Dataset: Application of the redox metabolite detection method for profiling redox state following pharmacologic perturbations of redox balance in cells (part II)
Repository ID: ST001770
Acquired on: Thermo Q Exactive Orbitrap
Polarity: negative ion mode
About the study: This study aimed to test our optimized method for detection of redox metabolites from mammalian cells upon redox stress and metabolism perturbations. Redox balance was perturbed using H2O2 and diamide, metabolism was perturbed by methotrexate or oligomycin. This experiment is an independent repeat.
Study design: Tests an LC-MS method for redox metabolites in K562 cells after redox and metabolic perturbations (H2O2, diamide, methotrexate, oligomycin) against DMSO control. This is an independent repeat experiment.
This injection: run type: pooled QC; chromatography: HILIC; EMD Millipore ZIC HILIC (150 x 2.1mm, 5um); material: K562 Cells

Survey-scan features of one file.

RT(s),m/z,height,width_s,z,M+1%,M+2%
36,166.054,1.5e6,23,-,-,-
61,116.929,7.6e6,11,-,-,-
63,94.981,1.4e6,35,-,-,-
81,166.054,1.4e6,24,-,-,-
89,166.054,1.4e6,9,-,-,-
96,747.521,2.5e6,11,1,56,20
99,573.381,7.4e6,9,1,39,9
100,789.520,2.1e7,9,1,51,15
100,803.500,8.6e6,11,1,50,18
100,587.360,4.5e6,9,1,38,11
100,846.593,4.1e6,28,-,-,-
100,273.127,3.2e6,10,2,25,-
100,773.525,2.1e6,6,-,-,-
100,687.452,1.8e6,7,1,38,8
100,775.505,1.4e6,11,1,50,-
100,819.494,1.4e6,9,1,38,-
102,820.575,1.0e7,34,1,49,14
102,283.264,6.0e6,12,1,22,1
102,265.148,4.9e6,9,1,14,-
102,792.545,4.8e6,21,1,51,20
102,818.560,2.7e6,21,1,48,-
102,309.174,2.0e6,10,1,18,-
102,293.179,1.1e6,9,1,14,-
104,255.233,1.5e7,12,1,17,2
104,298.943,6.3e6,6,1,5,-
104,374.246,5.5e6,10,1,20,-
104,281.249,3.9e6,14,1,17,-
104,847.596,2.0e6,26,1,52,-
104,241.217,1.2e6,10,-,-,-
106,253.217,1.2e6,11,1,18,-
107,422.997,1.6e8,10,1,18,8
107,379.007,1.2e8,10,1,16,8
107,226.018,2.1e7,10,1,9,6
107,242.013,9.6e6,10,1,10,6
107,847.006,2.6e6,11,1,35,-
107,766.528,1.5e6,28,-,-,-
107,763.566,1.5e6,30,-,-,-
107,349.009,1.2e6,9,1,17,-
108,333.014,2.3e7,10,1,18,7
108,350.976,1.9e7,11,1,17,9
108,306.986,1.1e7,11,1,13,9
108,227.202,2.1e6,11,1,21,-
108,454.969,2.0e6,10,1,18,-
109,408.981,8.3e7,8,1,16,8
109,364.991,6.8e7,8,1,14,8
109,153.997,2.3e7,13,1,6,4
109,318.998,1.8e7,8,1,12,13
109,212.002,9.5e6,11,1,9,5
109,227.997,4.2e6,10,1,11,5
109,291.003,3.4e6,8,1,14,6
109,347.035,3.3e6,8,1,18,-
109,832.988,2.8e6,8,1,39,21
109,275.008,2.4e6,10,1,15,13
109,152.989,2.1e6,15,-,-,-
109,169.992,1.7e6,13,-,-,-
109,205.160,1.6e6,15,-,-,-
109,332.006,1.6e6,8,-,-,-
109,393.023,1.3e6,8,1,10,-
109,199.170,1.2e6,13,-,-,-
109,317.990,1.1e6,8,-,-,-
113,547.963,8.7e6,10,1,22,36
114,556.327,1.7e6,16,1,32,5
117,157.124,3.7e6,9,-,-,-
117,165.041,1.5e6,11,-,-,-
117,498.290,1.2e6,11,1,30,-
119,192.049,3.3e8,11,1,11,5
119,333.092,3.0e8,8,1,18,4
119,289.102,8.1e7,8,1,17,4
119,171.139,1.1e7,11,1,12,-
119,74.007,3.4e6,11,-,-,-
119,117.035,2.3e6,11,-,-,-
119,193.048,1.6e6,11,-,-,-
119,171.060,1.5e6,11,-,-,-
119,255.114,1.4e6,10,1,13,-
120,667.193,1.6e7,6,1,42,12
120,433.017,1.5e6,9,1,31,-
121,143.108,3.4e6,6,-,-,-
121,333.113,2.0e6,8,1,18,-
121,417.074,1.5e6,11,1,19,-
121,158.061,1.4e6,11,-,-,-
121,333.075,1.3e6,8,-,-,-
124,448.307,1.3e6,11,1,27,5
126,307.112,5.8e6,8,1,17,4
126,214.018,1.1e6,6,-,-,-
128,94.981,1.5e6,56,-,-,-
130,187.007,3.7e6,9,-,-,-
130,129.092,1.6e6,11,-,-,-
130,312.055,1.3e6,7,1,11,-
132,231.975,2.6e6,10,1,7,9
132,255.114,1.6e6,6,1,17,-
134,526.166,7.7e6,5,1,25,3
134,262.579,3.7e6,5,2,28,-
134,120.999,2.7e6,9,-,-,-
134,115.076,2.7e6,11,-,-,-
134,289.119,2.0e6,5,1,19,-
136,129.056,6.6e7,15,1,7,-
141,155.986,2.8e7,13,1,6,32
141,199.976,5.8e6,13,1,7,30
141,125.988,4.3e6,11,1,6,35
143,168.013,1.5e6,17,1,8,-
147,166.054,1.1e6,62,1,8,-
156,91.022,1.4e6,84,-,-,-
158,166.054,1.2e6,11,-,-,-
160,192.067,6.8e6,17,1,11,-
160,371.060,2.2e6,15,1,21,4
165,170.002,1.0e7,13,1,7,32
165,134.047,5.3e6,15,1,6,-
165,261.937,2.0e6,10,1,9,-
167,193.008,6.4e6,105,-,-,-
169,173.105,5.7e6,13,1,8,-
169,115.040,4.8e6,15,1,6,-
169,128.047,4.8e6,13,1,4,2
175,178.992,4.2e7,90,1,8,4
177,148.994,2.2e7,90,1,8,5
177,178.051,9.0e6,13,1,10,-
177,120.999,7.7e6,77,-,-,-
177,190.055,1.5e6,15,1,10,-
177,147.020,1.4e6,62,-,-,-
182,121.030,2.5e6,9,1,8,-
182,94.981,1.4e6,22,-,-,-
182,121.041,1.3e6,11,-,-,-
192,353.050,3.3e7,14,1,21,4
197,222.982,9.5e6,62,-,-,-
197,381.970,1.5e6,22,1,19,-
197,166.054,1.2e6,38,-,-,-
198,458.909,1.7e7,22,1,18,17
198,446.972,6.5e6,57,1,21,8
201,94.981,1.6e6,40,-,-,-
202,365.975,9.4e6,18,1,15,9
203,274.984,2.1e6,17,1,12,-
205,107.991,3.8e6,9,-,-,-
205,170.010,1.4e6,15,-,-,-
205,91.022,1.2e6,54,-,-,-
208,307.113,3.8e6,29,1,17,5
208,124.994,2.5e6,9,-,-,-
208,124.991,1.1e6,11,-,-,-
208,147.020,1.1e6,28,-,-,-
210,228.127,2.1e6,27,1,14,-
210,87.045,1.1e6,15,-,-,-
212,410.961,1.3e7,17,1,17,9
212,319.970,3.5e6,16,1,12,7
216,124.994,6.5e6,9,-,-,-
216,168.067,4.1e6,13,-,-,-
218,230.947,3.3e6,23,-,-,-
218,82.996,2.3e6,42,-,-,-
218,291.957,2.2e6,23,-,-,-
218,876.869,1.4e6,19,1,41,34
218,448.919,1.1e6,21,1,24,-
219,526.863,1.8e6,23,-,-,-
219,261.959,1.3e6,24,-,-,-
220,184.961,1.3e8,26,1,6,10
220,136.004,3.4e6,26,-,-,-
220,426.968,2.7e6,20,1,7,-
220,854.888,2.7e6,21,-,-,-
220,123.009,2.5e6,26,-,-,-
220,229.954,2.4e6,17,-,-,-
220,340.954,1.4e6,21,-,-,-
220,212.965,1.3e6,21,-,-,-
222,289.954,3.9e6,23,1,15,-
223,426.938,4.2e8,22,1,17,12
223,154.963,4.9e7,26,1,7,9
223,126.968,1.9e7,26,1,8,9
223,292.965,1.4e7,21,1,13,13
223,142.963,3.3e6,26,-,-,-
223,430.928,2.1e6,21,1,19,-
223,185.961,2.0e6,23,-,-,-
223,856.885,1.2e6,17,-,-,-
224,338.958,8.5e6,23,1,13,-
225,426.962,1.9e6,16,-,-,-
225,170.958,1.5e6,28,-,-,-
225,114.968,1.2e6,30,-,-,-
226,382.948,3.0e6,25,-,-,-
227,120.999,4.6e6,15,-,-,-
227,129.019,1.4e6,11,-,-,-
227,844.898,1.2e6,11,-,-,-
228,289.102,3.0e6,25,-,-,-
229,228.951,3.4e7,22,-,-,-
229,822.914,4.2e6,17,1,45,38
231,122.991,2.3e7,23,-,-,-
234,494.891,2.2e6,22,-,-,-
237,812.924,2.5e6,19,-,-,-
237,229.016,1.5e6,4,-,-,-
237,153.988,1.5e6,28,-,-,-
238,395.015,1.3e6,10,-,-,-
239,122.991,3.8e7,8,-,-,-
239,394.931,3.6e6,6,-,-,-
239,306.967,1.3e6,6,-,-,-
239,200.013,1.3e6,11,-,-,-
242,258.094,2.2e6,6,-,-,-
242,212.984,1.9e6,21,-,-,-
242,185.969,1.5e6,19,-,-,-
244,226.009,2.5e6,5,-,-,-
244,416.948,1.9e6,21,-,-,-
244,262.977,1.8e6,8,-,-,-
244,257.936,1.7e6,4,-,-,-
244,87.995,1.4e6,17,-,-,-
244,78.906,1.1e6,13,-,-,-
246,87.996,2.2e6,13,-,-,-
248,241.974,2.0e6,11,-,-,-
248,188.984,1.9e6,8,-,-,-
248,234.970,1.7e6,19,-,-,-
248,173.007,1.7e6,15,-,-,-
248,257.947,1.7e6,14,-,-,-
248,261.990,1.3e6,12,-,-,-
250,162.002,5.1e6,45,-,-,-
250,262.983,3.3e6,15,-,-,-
250,185.969,2.6e6,15,-,-,-
250,153.988,2.3e6,13,-,-,-
250,243.985,2.2e6,7,-,-,-
250,394.757,1.6e6,6,-,-,-
250,262.977,1.6e6,4,-,-,-
252,110.991,4.3e7,23,-,-,-
252,304.978,9.7e6,45,-,-,-
252,276.982,5.3e6,13,-,-,-
252,201.992,3.7e6,53,-,-,-
252,159.985,3.5e6,13,-,-,-
252,257.936,3.1e6,5,-,-,-
252,189.979,2.4e6,11,-,-,-
252,258.025,2.1e6,6,-,-,-
252,215.987,1.9e6,8,-,-,-
252,233.986,1.8e6,5,-,-,-
252,178.051,1.7e6,8,-,-,-
254,177.979,4.7e6,47,-,-,-
254,395.173,1.6e6,8,-,-,-
256,171.015,5.7e6,45,-,-,-
256,301.011,2.1e6,13,-,-,-
258,242.982,1.8e7,49,-,-,-
258,257.870,2.9e6,19,-,-,-
259,225.997,4.3e6,37,-,-,-
259,168.984,3.3e6,17,-,-,-
259,258.029,3.1e6,11,-,-,-
259,123.986,2.4e6,47,-,-,-
259,305.978,1.4e6,4,-,-,-
259,494.891,1.1e6,8,-,-,-
261,110.991,4.6e7,8,-,-,-
261,227.005,2.3e7,48,-,-,-
261,394.931,5.3e6,17,-,-,-
261,228.979,4.3e6,24,-,-,-
261,812.924,2.6e6,17,-,-,-
261,257.945,2.3e6,6,-,-,-
261,153.989,2.3e6,13,-,-,-
261,262.977,1.6e6,19,-,-,-
261,395.054,1.4e6,19,-,-,-
262,395.175,1.9e6,7,-,-,-
263,171.988,5.5e6,47,-,-,-
263,123.994,4.8e6,40,-,-,-
263,214.987,4.0e6,45,-,-,-
263,258.091,3.7e6,23,-,-,-
263,212.018,3.3e6,13,-,-,-
263,106.996,3.1e6,38,-,-,-
263,140.990,2.5e6,32,-,-,-
263,243.986,2.5e6,11,-,-,-
263,168.046,2.3e6,30,-,-,-
263,259.963,2.3e6,8,-,-,-
263,350.964,1.9e6,11,-,-,-
263,306.967,1.6e6,6,-,-,-
265,244.973,9.1e6,27,-,-,-
265,216.979,7.5e6,47,-,-,-
265,229.959,3.9e6,15,-,-,-
265,111.994,3.1e6,51,-,-,-
265,233.986,1.7e6,8,-,-,-
266,261.533,1.9e6,47,-,-,-
267,215.995,7.6e6,47,-,-,-
267,275.973,6.9e6,40,-,-,-
267,94.996,3.6e6,49,-,-,-
267,112.987,2.9e6,38,-,-,-
269,110.991,5.1e7,11,-,-,-
269,260.981,4.7e7,46,-,-,-
269,261.980,2.7e7,47,-,-,-
269,201.021,4.6e6,47,-,-,-
269,258.999,3.7e6,19,-,-,-
269,257.935,3.7e6,10,-,-,-
269,262.989,3.4e6,23,-,-,-
269,205.974,3.3e6,40,-,-,-
269,258.008,3.0e6,21,-,-,-
269,394.876,2.4e6,8,-,-,-
269,88.105,2.1e6,28,-,-,-
269,88.107,2.0e6,13,-,-,-
270,398.968,5.3e6,22,-,-,-
271,199.010,1.8e7,51,1,17,-
271,394.944,1.5e7,48,-,-,-
271,258.000,1.2e7,45,-,-,-
271,155.000,8.7e6,28,-,-,-
271,135.986,8.1e6,40,-,-,-
271,395.000,7.6e6,42,-,-,-
271,217.987,7.1e6,49,-,-,-
271,257.960,4.9e6,32,-,-,-
271,164.989,4.6e6,40,-,-,-
271,232.993,4.3e6,24,-,-,-
271,309.985,3.7e6,34,-,-,-
271,198.002,3.4e6,34,-,-,-
271,395.170,1.5e6,6,-,-,-
272,257.968,2.5e7,49,-,-,-
272,394.939,1.7e7,47,-,-,-
272,398.956,6.2e6,37,-,-,-
273,232.974,2.5e7,41,1,11,12
273,277.976,7.6e6,43,-,-,-
273,199.983,7.0e6,49,-,-,-
273,139.985,6.1e6,38,-,-,-
273,155.993,5.3e6,55,-,-,-
273,321.985,5.1e6,14,-,-,-
273,257.871,4.5e6,21,-,-,-
273,232.986,4.4e6,17,-,-,-
273,87.996,4.2e6,28,-,-,-
273,256.974,4.1e6,24,-,-,-
273,308.991,3.7e6,43,-,-,-
273,123.986,3.0e6,23,-,-,-
273,228.008,2.9e6,6,-,-,-
273,286.972,1.8e6,11,-,-,-
273,233.986,1.3e6,6,-,-,-
275,303.975,5.5e7,49,-,-,-
275,261.525,1.5e6,51,-,-,-
276,350.976,7.7e7,45,-,-,-
276,275.980,7.7e7,49,-,-,-
276,231.990,3.3e7,49,-,-,-
276,793.942,2.4e7,36,-,-,-
276,260.992,2.3e7,39,-,-,-
276,257.993,2.2e7,42,-,-,-
276,107.991,1.7e7,76,-,-,-
276,394.987,1.5e7,22,1,17,-
276,205.987,1.4e7,42,-,-,-
276,172.023,1.4e7,45,-,-,-
276,276.988,1.1e7,34,-,-,-
276,230.981,9.8e6,39,-,-,-
276,198.990,8.8e6,51,-,-,-
276,87.883,8.7e6,38,-,-,-
276,394.931,7.6e6,15,-,-,-
276,352.971,7.4e6,40,-,-,-
276,305.971,6.1e6,44,-,-,-
276,245.982,5.5e6,50,-,-,-
276,98.743,5.0e6,55,-,-,-
276,153.989,3.3e6,15,-,-,-
276,202.987,3.2e6,32,-,-,-
276,184.023,2.7e6,30,-,-,-
276,123.999,2.2e6,21,-,-,-
276,78.906,2.1e6,19,-,-,-
276,277.996,2.0e6,32,-,-,-
276,229.998,1.5e6,17,-,-,-
276,246.970,1.4e6,13,-,-,-
276,305.979,1.2e6,23,-,-,-
278,394.966,2.9e9,52,1,16,8
278,138.986,4.8e8,51,1,7,5
278,306.986,3.0e8,49,1,12,9
278,122.991,6.7e7,38,-,-,-
278,257.970,2.2e7,40,-,-,-
278,213.992,2.1e7,47,1,13,-
278,124.994,1.2e7,66,-,-,-
278,233.982,8.7e6,41,-,-,-
278,204.979,8.2e6,47,-,-,-
278,151.981,5.5e6,49,-,-,-
278,201.002,5.4e6,45,-,-,-
278,175.010,5.3e6,47,-,-,-
278,262.983,3.5e6,15,-,-,-
278,134.007,3.0e6,51,-,-,-
278,87.995,2.3e6,34,-,-,-
278,278.984,1.3e6,12,-,-,-
278,258.548,1.1e6,8,-,-,-
279,229.987,3.7e8,48,1,13,9
279,261.996,3.7e6,34,-,-,-
280,257.982,3.8e9,49,1,13,9
280,790.942,3.6e8,38,1,35,24
280,152.989,2.8e8,55,1,7,5
280,169.992,1.2e8,51,1,7,-
280,153.997,1.2e8,51,-,-,-
280,197.987,1.2e8,51,-,-,-
280,273.977,7.6e7,47,1,14,-
280,196.979,4.3e7,49,-,-,-
280,200.018,3.0e7,51,-,-,-
280,394.993,1.8e7,52,1,14,-
280,138.020,1.6e7,47,-,-,-
280,87.885,1.2e7,38,-,-,-
280,203.995,9.7e6,45,-,-,-
280,794.940,8.4e6,38,1,35,-
280,261.973,8.0e6,8,-,-,-
280,174.984,7.4e6,11,-,-,-
280,174.002,3.7e6,36,-,-,-
280,395.008,3.3e6,15,-,-,-
280,138.992,3.1e6,8,-,-,-
280,229.016,2.8e6,11,-,-,-
280,87.009,2.8e6,28,-,-,-
280,173.007,2.6e6,23,-,-,-
280,394.756,2.3e6,13,-,-,-
281,395.941,1.3e6,13,-,-,-
282,218.104,1.5e7,21,-,-,-
282,351.979,1.1e7,41,1,14,-
282,259.970,3.3e6,33,-,-,-
282,258.089,3.3e6,17,-,-,-
282,159.985,3.2e6,8,-,-,-
282,243.985,3.0e6,15,-,-,-
282,168.046,2.3e6,11,-,-,-
282,259.963,2.2e6,6,-,-,-
282,82.996,2.1e6,15,-,-,-
282,241.974,1.9e6,11,-,-,-
284,261.990,2.4e6,22,-,-,-
284,258.008,1.8e6,4,-,-,-
284,243.081,1.6e6,6,-,-,-
284,188.984,1.3e6,8,-,-,-
284,396.934,1.1e6,7,-,-,-
285,228.127,9.0e6,8,-,-,-
285,257.956,1.2e6,9,-,-,-
